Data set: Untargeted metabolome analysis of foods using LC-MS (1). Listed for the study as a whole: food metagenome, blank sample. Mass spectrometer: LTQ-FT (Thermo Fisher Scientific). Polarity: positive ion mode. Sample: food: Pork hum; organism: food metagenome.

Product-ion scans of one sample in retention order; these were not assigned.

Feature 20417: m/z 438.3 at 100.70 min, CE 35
strong (>30%): 284.3 420.3 421.3
medium (5-30%): 285.4
weak (<5%): 266.3

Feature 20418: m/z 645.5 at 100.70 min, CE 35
strong (>30%): 627.5
medium (5-30%): 205.7 335.4 353.5 501.5 553.4 609.6
weak (<5%): 275.1 367.5 455.5 459.8 465.3 504.3 524.4 531.8 546.5 585.6 588.0 611.6

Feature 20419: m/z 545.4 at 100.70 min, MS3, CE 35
strong (>30%): 277.3 285.1 327.5 357.4 359.5 453.4 469.3 527.7
medium (5-30%): 257.2 341.3 342.2 351.3 465.6 473.6 489.5 509.6

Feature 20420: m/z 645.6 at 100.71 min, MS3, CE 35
strong (>30%): 230.1 533.2 543.8 627.7
medium (5-30%): 541.9 571.6 609.4

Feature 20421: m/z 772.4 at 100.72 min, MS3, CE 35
strong (>30%): 613.6 631.4 736.6 754.4
medium (5-30%): 351.0 433.7 507.5 614.8 632.4 658.9 728.7
weak (<5%): 503.3 531.1 621.9

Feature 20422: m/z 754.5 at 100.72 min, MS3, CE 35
strong (>30%): 613.6
medium (5-30%): 491.3 595.5 606.8
weak (<5%): 305.2 457.2

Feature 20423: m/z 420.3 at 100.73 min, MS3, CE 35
strong (>30%): 266.3
weak (<5%): 267.3

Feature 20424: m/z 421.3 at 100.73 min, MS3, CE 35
strong (>30%): 267.4
medium (5-30%): 266.3

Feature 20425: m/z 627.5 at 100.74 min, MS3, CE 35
strong (>30%): 277.4 366.7 405.4 463.5 495.3 571.6 582.3 609.6
medium (5-30%): 401.6 407.6 487.4 511.5 513.6 525.3 543.6

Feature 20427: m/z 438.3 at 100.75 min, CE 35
strong (>30%): 284.4 420.3
medium (5-30%): 421.3
weak (<5%): 266.5 395.2

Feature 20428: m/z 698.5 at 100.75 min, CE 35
strong (>30%): 241.2 423.2 559.6 562.9 599.6 613.4 645.7 649.5 663.6 680.7 681.5
medium (5-30%): 257.3 267.4 351.4 409.1 528.3 545.4 569.8 575.3 585.3 627.4 630.9

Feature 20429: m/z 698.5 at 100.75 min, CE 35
strong (>30%): 349.4 389.3 507.5 531.6 547.6 561.3 565.2 571.0 601.8 614.5 629.5 647.5 681.6 682.5 683.5
medium (5-30%): 286.0 335.3 407.3 409.4 625.4 632.6 645.4

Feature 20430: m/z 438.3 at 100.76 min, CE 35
strong (>30%): 420.3 421.3
medium (5-30%): 284.3 285.3
weak (<5%): 266.3 267.2 422.4

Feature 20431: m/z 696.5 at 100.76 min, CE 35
strong (>30%): 664.4 665.5
medium (5-30%): 529.8 608.2 610.5 611.5 627.7 628.9 629.6 643.0 643.8 647.6 661.5 678.6
weak (<5%): 313.4 335.5 385.5 507.6 525.5 561.3 609.6 646.4

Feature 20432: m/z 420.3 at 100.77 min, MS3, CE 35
strong (>30%): 266.4

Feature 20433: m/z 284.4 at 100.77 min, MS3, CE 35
strong (>30%): 266.3
medium (5-30%): 83.8 240.4
weak (<5%): 83.0 97.9

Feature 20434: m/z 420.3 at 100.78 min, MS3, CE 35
strong (>30%): 266.3
medium (5-30%): 267.4

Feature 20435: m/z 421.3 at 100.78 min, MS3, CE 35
strong (>30%): 266.3 267.4
weak (<5%): 239.0

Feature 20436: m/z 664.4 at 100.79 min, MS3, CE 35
strong (>30%): 552.5 608.5
medium (5-30%): 551.4
weak (<5%): 606.5

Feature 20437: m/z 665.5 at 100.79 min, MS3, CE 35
strong (>30%): 608.8 609.6
medium (5-30%): 399.1 553.5

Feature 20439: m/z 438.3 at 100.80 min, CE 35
strong (>30%): 420.3
medium (5-30%): 284.3
weak (<5%): 266.5 421.2

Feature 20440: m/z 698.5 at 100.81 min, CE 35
strong (>30%): 681.6 682.6 683.5
medium (5-30%): 334.9 391.3 413.7 507.5 531.4 557.4 561.4 571.5 575.6 585.0 587.7 601.7 613.5 615.5 629.4 633.4 645.8 657.6 664.4

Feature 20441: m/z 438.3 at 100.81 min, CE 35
strong (>30%): 420.3 421.3
medium (5-30%): 284.3 285.3 422.3
weak (<5%): 266.2 267.4 364.4

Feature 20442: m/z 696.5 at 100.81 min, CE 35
strong (>30%): 664.3 665.4
medium (5-30%): 209.0 218.5 233.3 248.8 284.5 310.9 331.2 333.2 529.5 535.0 543.4 561.7 584.3 610.8 615.4 655.5 661.7 666.1 679.1
weak (<5%): 643.4

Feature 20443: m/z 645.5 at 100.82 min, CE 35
strong (>30%): 627.6
medium (5-30%): 241.3 441.8 445.5 473.7 501.7
weak (<5%): 261.5 325.6 333.4 335.6 389.5 431.4 463.2 490.4 515.8 537.2 609.6

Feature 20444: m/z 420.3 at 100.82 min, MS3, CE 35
strong (>30%): 266.3

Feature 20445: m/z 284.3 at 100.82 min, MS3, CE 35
strong (>30%): 240.6 266.3
medium (5-30%): 112.1
weak (<5%): 95.2

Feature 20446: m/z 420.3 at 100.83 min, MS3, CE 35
strong (>30%): 266.3

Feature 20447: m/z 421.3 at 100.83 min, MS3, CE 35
strong (>30%): 267.3
medium (5-30%): 266.4
weak (<5%): 239.0

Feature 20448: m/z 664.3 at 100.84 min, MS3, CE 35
strong (>30%): 552.3 608.3
medium (5-30%): 495.3 607.5
weak (<5%): 496.5

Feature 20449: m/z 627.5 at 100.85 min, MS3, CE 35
strong (>30%): 243.3 357.4 399.4 527.4 535.7 553.4 609.5
medium (5-30%): 199.2 261.4 287.3 317.5 331.2 333.3 401.8 421.7 425.2 463.6 599.0 625.7

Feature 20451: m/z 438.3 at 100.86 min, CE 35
strong (>30%): 420.3
medium (5-30%): 284.4 421.3
weak (<5%): 266.4 364.2 395.1

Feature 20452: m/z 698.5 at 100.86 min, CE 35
strong (>30%): 335.4 338.4 387.2 389.4 391.3 455.4 536.1 546.6 561.6 587.0 588.5 615.2 631.4 633.6 637.0 641.0 646.0 657.3 664.4 683.4
medium (5-30%): 613.5 673.8

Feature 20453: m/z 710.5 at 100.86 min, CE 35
strong (>30%): 367.6 625.6 643.4 664.3 692.4
medium (5-30%): 259.6 283.4 309.6 393.4 397.6 457.3 471.3 503.2 515.6 545.3 557.6 604.2 607.4 624.2 653.7 661.4 679.3

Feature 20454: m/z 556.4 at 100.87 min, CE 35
strong (>30%): 507.4
medium (5-30%): 229.0 313.4 353.4 397.2 489.6 521.4 525.3 538.5 539.3
weak (<5%): 243.2 253.1 279.5 365.0 379.5 389.1 409.2 430.5 433.5 470.4 506.6 520.2

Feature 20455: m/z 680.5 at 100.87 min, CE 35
strong (>30%): 662.6 663.5
medium (5-30%): 243.4 334.4 350.2 357.3 369.5 372.5 393.2 403.6 409.5 427.7 497.4 508.1 557.0 581.3 587.4 603.9 631.4 635.1 644.5 661.8

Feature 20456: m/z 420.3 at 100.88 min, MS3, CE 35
strong (>30%): 266.3

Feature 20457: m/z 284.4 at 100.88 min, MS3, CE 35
strong (>30%): 240.3 266.5
medium (5-30%): 82.9 85.1 168.1 238.5
weak (<5%): 96.9 142.0

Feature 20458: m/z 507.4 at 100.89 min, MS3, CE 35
strong (>30%): 279.2
medium (5-30%): 161.2 164.9 211.2 243.3 252.0 261.4 317.3 335.2 349.6 489.4
weak (<5%): 150.9 177.1 215.0

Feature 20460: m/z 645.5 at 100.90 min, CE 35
strong (>30%): 627.5
medium (5-30%): 249.2 353.3 367.3 371.5 379.6 401.5 423.5 449.5 453.1 591.6 609.5 610.6
weak (<5%): 283.3 323.2 337.3 369.1 406.3 459.2 461.6 531.3 587.7

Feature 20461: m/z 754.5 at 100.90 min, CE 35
strong (>30%): 662.2 692.9 705.4 736.6
medium (5-30%): 267.3 281.2 283.3 337.6 367.1 431.5 433.4 471.2 474.3 529.6 577.6 607.8 613.7 615.4 621.3 641.5 686.2 719.6

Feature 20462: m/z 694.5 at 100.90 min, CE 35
strong (>30%): 663.4
medium (5-30%): 607.3 609.6 627.6
weak (<5%): 626.9 645.3 676.3

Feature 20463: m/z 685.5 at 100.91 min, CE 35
strong (>30%): 599.5 667.7
medium (5-30%): 317.2 319.4 333.4 373.3 379.3 389.4 432.3 545.4 575.3 585.5 639.9 649.8 667.1 668.6
weak (<5%): 391.3 559.6 571.6 615.3 617.5 645.8

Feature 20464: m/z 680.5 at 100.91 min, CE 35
strong (>30%): 469.7 513.6 627.3 648.4 662.1 663.5
medium (5-30%): 257.0 311.4 312.3 335.1 370.2 409.2 416.5 480.5 508.3 569.8 624.4 631.6 641.9 644.4 645.1 649.1

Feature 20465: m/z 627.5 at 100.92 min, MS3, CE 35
strong (>30%): 609.5
medium (5-30%): 317.3 415.5 419.6 449.6 515.3 517.5 544.6 553.6
weak (<5%): 367.4 479.3

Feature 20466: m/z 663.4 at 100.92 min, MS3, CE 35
strong (>30%): 551.4 607.4
medium (5-30%): 495.3

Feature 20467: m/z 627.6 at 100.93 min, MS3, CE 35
strong (>30%): 303.2 309.3 455.2 525.7 551.5 555.6 609.6
medium (5-30%): 299.0 329.3 385.4 387.4 391.5 393.5 463.6 481.4 517.5 553.3 553.9 574.0 588.0 591.4 599.5

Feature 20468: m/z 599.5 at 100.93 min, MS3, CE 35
strong (>30%): 247.1 303.3 375.4 581.8
medium (5-30%): 206.8 248.4 281.2

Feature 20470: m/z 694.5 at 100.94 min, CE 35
strong (>30%): 663.5
medium (5-30%): 609.5 627.5
weak (<5%): 423.4 461.4 495.3 505.9 527.4 553.2 569.7 591.6 607.5 645.3 676.8

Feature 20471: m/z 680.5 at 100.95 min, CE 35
strong (>30%): 322.5 324.2 333.5 335.0 393.0 404.6 436.4 499.5 512.0 521.3 550.4 571.4 627.4 662.4 663.3
medium (5-30%): 347.1 406.6 486.3 545.4 567.4 568.5 617.5

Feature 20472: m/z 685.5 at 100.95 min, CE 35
strong (>30%): 425.5 597.7 599.5 667.6
medium (5-30%): 283.4 284.6 317.5 331.6 333.3 373.4 389.4 475.2 531.6 543.3 545.4 577.8 585.7 586.6 600.5 651.5 666.5 668.5

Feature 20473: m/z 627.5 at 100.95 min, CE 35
strong (>30%): 609.6
medium (5-30%): 517.4 525.4 535.6 555.6 591.5
weak (<5%): 229.0 321.5 395.6 414.2 421.7 451.5 489.4 501.6 511.5 519.7 541.3 553.4 568.4 569.4 594.4

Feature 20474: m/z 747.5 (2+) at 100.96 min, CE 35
strong (>30%): 283.3 663.4 730.5 1194.5
medium (5-30%): 359.4 450.8 478.9 523.1 531.7 624.4 626.7 647.6 649.4 687.7 689.5 698.6 702.2 729.3 747.9 1177.5 1294.9 1300.9

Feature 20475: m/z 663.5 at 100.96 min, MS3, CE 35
strong (>30%): 551.3 607.3

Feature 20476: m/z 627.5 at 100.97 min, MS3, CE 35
strong (>30%): 535.9 609.5
medium (5-30%): 197.4 275.6 337.7 348.3 349.3 355.6 391.7 421.1 463.4 553.4 554.0 555.4 591.8
weak (<5%): 321.5 511.4 517.7 539.4 591.2

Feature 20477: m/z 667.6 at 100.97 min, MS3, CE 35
strong (>30%): 527.6
medium (5-30%): 300.7 315.5 475.8

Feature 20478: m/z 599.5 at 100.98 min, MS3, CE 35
strong (>30%): 319.1 375.5 499.3 581.7 582.6
medium (5-30%): 301.4 303.7 320.0 333.6 418.4

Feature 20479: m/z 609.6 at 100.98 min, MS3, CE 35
strong (>30%): 179.5 363.5 367.3 387.5 443.6 493.6 497.6 517.4 535.7 553.5 591.6
medium (5-30%): 275.1 307.1 377.3 403.4 499.5 511.4 525.4 547.5 577.6 581.7 602.6

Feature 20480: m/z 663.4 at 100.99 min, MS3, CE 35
strong (>30%): 207.4 495.4 607.7
medium (5-30%): 644.6

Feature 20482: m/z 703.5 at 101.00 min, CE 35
strong (>30%): 351.2 353.4 367.4 407.3 408.5 409.5 547.7 575.8 577.5 634.6 651.0 685.4 686.7
medium (5-30%): 375.4 391.5 528.6 545.1 573.4 603.6 611.5 619.2 684.5

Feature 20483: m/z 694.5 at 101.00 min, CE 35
strong (>30%): 609.5 627.5 663.4
medium (5-30%): 517.4 607.4
weak (<5%): 463.6 523.3 529.8 541.4 555.8 569.7 591.4 645.2 658.5 676.5

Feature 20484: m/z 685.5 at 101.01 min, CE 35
strong (>30%): 599.4
medium (5-30%): 333.3 389.3 597.4 600.5 666.7 667.6
weak (<5%): 319.4 373.4 375.5 432.4 529.3 534.0 545.9 559.5 571.6 585.9 598.3 627.5 636.4 641.5 657.4

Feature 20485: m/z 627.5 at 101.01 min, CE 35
strong (>30%): 609.6
medium (5-30%): 535.5 555.5 591.5
weak (<5%): 419.6 451.5 461.8 463.4 499.9 511.6 517.6 525.6 527.1 537.5 553.5 567.4 569.6 573.5 583.8
